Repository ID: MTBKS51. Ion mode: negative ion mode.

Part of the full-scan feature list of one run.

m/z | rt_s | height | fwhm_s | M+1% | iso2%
448.394 | 205 | 1.3e2 | 3 | - | -
259.018 | 205 | 1.3e2 | 2 | - | -
290.988 | 205 | 1.0e2 | 3 | - | -
248.853 | 205 | 8.1e1 | 5 | - | -
948.030 | 205 | 5.5e2 | 3 | 46 | 29
450.058 | 205 | 4.6e2 | 5 | - | -
479.051 | 205 | 4.5e2 | 4 | - | -
919.085 | 205 | 2.0e2 | 3 | 49 | -
463.057 | 205 | 2.0e2 | 3 | 23 | -
576.115 | 205 | 1.0e2 | 4 | - | -
546.992 | 205 | 7.5e1 | 4 | - | -
446.047 | 205 | 7.0e1 | 4 | - | -
545.979 | 206 | 2.2e2 | 4 | - | -
451.058 | 207 | 2.9e2 | 7 | 27 | -
223.064 | 207 | 2.4e2 | 3 | 10 | -
385.120 | 207 | 7.7e1 | 3 | - | -
901.266 | 209 | 9.3e1 | 3 | - | -
160.044 | 210 | 1.0e2 | 3 | - | -
388.082 | 212 | 1.2e2 | 3 | - | -
446.123 | 213 | 6.9e1 | 3 | - | -
755.206 | 214 | 1.9e2 | 3 | 25 | -
371.103 | 221 | 6.8e1 | 2 | - | -
455.107 | 222 | 6.9e1 | 4 | - | -
508.100 | 223 | 1.3e2 | 3 | - | -
739.209 | 225 | 3.4e3 | 3 | 36 | 10
771.202 | 225 | 6.4e2 | 3 | 40 | 11
838.139 | 225 | 1.8e2 | 3 | 79 | -
1133.312 | 225 | 1.3e2 | 3 | - | -
837.175 | 225 | 9.8e1 | 3 | - | -
792.120 | 225 | 6.6e1 | 4 | 76 | -
1085.308 | 226 | 1.3e2 | 2 | - | -
837.185 | 226 | 7.4e1 | 4 | - | -
444.001 | 226 | 1.2e2 | 3 | 39 | -
434.060 | 229 | 1.9e3 | 3 | - | -
450.059 | 229 | 8.1e2 | 3 | 17 | 17
435.070 | 229 | 4.4e2 | 3 | - | -
436.063 | 229 | 4.0e2 | 3 | 21 | -
422.061 | 229 | 7.9e2 | 3 | 21 | -
811.309 | 229 | 7.0e1 | 3 | - | -
385.096 | 230 | 3.7e3 | 2 | - | -
